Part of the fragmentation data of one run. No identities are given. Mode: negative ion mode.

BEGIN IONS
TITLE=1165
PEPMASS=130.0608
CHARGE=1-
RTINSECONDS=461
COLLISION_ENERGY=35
62.9628 21
70.0284 23
88.0390 999
88.0608 21
89.0424 20
113.0343 53
114.0183 74
END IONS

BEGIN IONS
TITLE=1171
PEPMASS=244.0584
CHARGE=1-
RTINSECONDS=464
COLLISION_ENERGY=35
60.9917 611
78.9576 999
95.9603 287
96.9681 714
122.9838 266
138.9786 34
152.0105 203
END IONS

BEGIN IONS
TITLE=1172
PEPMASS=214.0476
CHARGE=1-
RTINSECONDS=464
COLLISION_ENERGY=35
78.9576 618
140.0103 999
152.9945 244
171.0044 24
214.0477 399
END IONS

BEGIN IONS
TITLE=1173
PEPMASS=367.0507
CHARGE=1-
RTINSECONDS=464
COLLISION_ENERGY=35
57.0332 157
59.0124 75
71.0124 225
72.9917 22
75.0074 33
83.0124 69
85.0281 85
86.9858 23
87.0073 999
89.0230 127
101.0229 362
111.0074 88
115.0023 365
119.0335 31
129.0178 231
147.0287 115
175.0235 562
191.0189 59
END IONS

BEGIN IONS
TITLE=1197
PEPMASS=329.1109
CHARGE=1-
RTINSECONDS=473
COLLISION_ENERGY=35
102.0546 280
128.0338 336
146.0445 999
END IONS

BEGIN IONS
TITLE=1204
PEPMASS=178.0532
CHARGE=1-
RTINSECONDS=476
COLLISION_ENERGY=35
60.0351 305
61.0192 353
73.0189 320
87.0074 806
90.0457 999
90.9221 408
91.0490 788
134.0631 374
161.0444 516
END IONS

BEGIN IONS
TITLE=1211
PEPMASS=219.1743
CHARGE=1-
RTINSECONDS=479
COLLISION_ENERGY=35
219.0782 7
219.1004 5
219.1745 999
219.2108 8
219.2172 6
219.2592 14
END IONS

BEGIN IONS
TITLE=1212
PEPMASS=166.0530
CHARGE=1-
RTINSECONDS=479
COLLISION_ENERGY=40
68.9943 183
78.9575 34
79.9559 712
80.9636 55
95.9603 23
96.9679 16
124.0059 233
166.0530 999
END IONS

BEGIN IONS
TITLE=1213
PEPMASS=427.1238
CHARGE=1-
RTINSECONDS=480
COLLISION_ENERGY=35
60.9917 230
78.9576 423
95.9603 51
96.9681 999
122.9838 159
152.0105 68
END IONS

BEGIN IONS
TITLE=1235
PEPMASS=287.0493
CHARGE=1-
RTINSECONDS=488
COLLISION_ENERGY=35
88.0388 203
104.0341 135
132.0289 999
145.0293 62
166.0167 179
167.0193 77
END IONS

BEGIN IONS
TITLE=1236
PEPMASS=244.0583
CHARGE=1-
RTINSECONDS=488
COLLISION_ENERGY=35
60.9917 644
78.9576 999
95.9603 307
96.9681 731
122.9838 261
138.9789 38
152.0105 224
END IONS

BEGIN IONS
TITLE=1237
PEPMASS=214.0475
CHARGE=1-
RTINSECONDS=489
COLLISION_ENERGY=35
78.9576 609
140.0103 999
152.9945 231
171.0056 26
214.0477 380
END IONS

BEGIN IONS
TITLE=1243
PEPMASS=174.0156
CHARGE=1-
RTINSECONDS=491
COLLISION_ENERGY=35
58.0284 271
59.0124 222
59.0318 120
60.0158 73
71.0124 167
87.0074 160
88.0390 999
89.0423 856
90.0453 69
113.0423 92
114.0183 103
115.0023 437
115.0215 175
116.0057 180
130.0495 83
131.0531 333
132.0560 72
157.0326 78
END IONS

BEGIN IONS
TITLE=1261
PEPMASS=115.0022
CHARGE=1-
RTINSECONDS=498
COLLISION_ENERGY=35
59.0124 62
68.9943 110
70.0559 101
71.0124 999
71.0490 76
72.0157 74
74.0233 118
97.0279 28
115.0022 96
END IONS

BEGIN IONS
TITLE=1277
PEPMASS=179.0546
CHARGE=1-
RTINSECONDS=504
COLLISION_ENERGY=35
59.0124 525
71.0122 459
87.0071 717
90.9220 617
90.9698 604
108.9332 445
161.0442 666
179.0556 999
END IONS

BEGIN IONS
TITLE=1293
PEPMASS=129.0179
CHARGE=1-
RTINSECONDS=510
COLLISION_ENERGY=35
59.0124 28
71.0125 103
86.0315 26
87.0346 21
87.0438 76
88.0390 999
114.0180 96
115.0022 264
END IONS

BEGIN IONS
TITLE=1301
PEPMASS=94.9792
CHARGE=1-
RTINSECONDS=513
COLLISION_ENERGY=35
76.9686 999
94.9791 515
END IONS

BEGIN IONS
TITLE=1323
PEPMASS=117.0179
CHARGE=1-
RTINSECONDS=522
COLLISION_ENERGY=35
73.0280 999
74.0314 115
99.0072 100
117.0179 232
END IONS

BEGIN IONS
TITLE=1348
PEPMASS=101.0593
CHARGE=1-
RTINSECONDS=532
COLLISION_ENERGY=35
57.0331 325
59.0125 999
59.0490 54
60.0077 277
88.0601 36
END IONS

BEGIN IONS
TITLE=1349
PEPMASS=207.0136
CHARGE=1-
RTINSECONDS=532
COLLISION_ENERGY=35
72.9916 31
75.0073 356
88.9866 24
89.0230 77
117.0179 35
135.0284 999
136.0318 21
END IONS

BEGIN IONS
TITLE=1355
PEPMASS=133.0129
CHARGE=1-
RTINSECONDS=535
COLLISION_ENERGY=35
71.0124 409
72.0158 48
72.9917 94
89.0230 71
115.0023 999
116.0056 197
133.0128 381
END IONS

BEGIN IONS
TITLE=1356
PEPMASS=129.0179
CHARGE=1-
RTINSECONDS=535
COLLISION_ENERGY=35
57.0331 89
58.9925 999
67.0175 168
68.9943 840
82.0688 39
83.0125 32
84.1173 28
85.0280 171
88.0389 46
102.8892 37
129.0181 51
END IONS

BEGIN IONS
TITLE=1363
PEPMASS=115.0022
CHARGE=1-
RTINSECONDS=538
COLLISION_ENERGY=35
68.9943 29
71.0124 999
72.0158 77
115.0024 107
END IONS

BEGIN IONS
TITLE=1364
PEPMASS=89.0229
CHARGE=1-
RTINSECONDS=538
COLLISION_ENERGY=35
59.0125 164
74.9893 999
75.9610 180
89.0233 147
END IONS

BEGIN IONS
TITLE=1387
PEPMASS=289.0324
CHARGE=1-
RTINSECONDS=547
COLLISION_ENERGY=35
78.9576 183
87.0073 60
96.9681 999
138.9787 41
199.0002 52
END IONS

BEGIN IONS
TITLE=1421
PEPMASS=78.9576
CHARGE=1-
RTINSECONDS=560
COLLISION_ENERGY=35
78.9576 999
78.9787 12
END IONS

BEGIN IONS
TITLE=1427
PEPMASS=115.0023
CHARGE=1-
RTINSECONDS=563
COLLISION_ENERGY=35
68.9942 65
71.0124 999
71.0488 43
72.0158 82
115.0025 105
END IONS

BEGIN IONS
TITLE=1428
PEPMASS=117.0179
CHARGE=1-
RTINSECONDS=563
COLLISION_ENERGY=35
59.0125 119
60.9917 959
69.8955 54
71.0125 70
72.0079 163
72.0160 183
72.9682 432
73.0195 265
73.0280 999
74.0234 200
74.0314 66
74.9926 120
99.0075 94
117.0185 243
END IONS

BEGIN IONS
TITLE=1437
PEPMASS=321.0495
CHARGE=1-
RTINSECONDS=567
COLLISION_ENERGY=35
68.9448 111
78.9576 390
82.0050 104
96.9681 999
115.1280 105
187.0405 291
205.0513 864
END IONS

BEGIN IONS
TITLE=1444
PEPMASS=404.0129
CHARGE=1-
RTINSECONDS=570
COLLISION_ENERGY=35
78.9575 64
79.9558 57
106.9792 49
124.0059 999
152.0010 906
158.9242 65
195.9910 121
END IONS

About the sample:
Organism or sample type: Mus musculus
Instrument: Thermo Q Exactive Orbitrap
Study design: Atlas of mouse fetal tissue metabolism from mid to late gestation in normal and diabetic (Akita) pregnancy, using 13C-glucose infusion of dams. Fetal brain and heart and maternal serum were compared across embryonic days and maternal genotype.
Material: fetal brain
Treatment: 13C-glucose infusion of dam for 3 hours
Health: normal pregnancy (euglycemic)
Genotype: wild type dam
Time: embryonic day 15
Title: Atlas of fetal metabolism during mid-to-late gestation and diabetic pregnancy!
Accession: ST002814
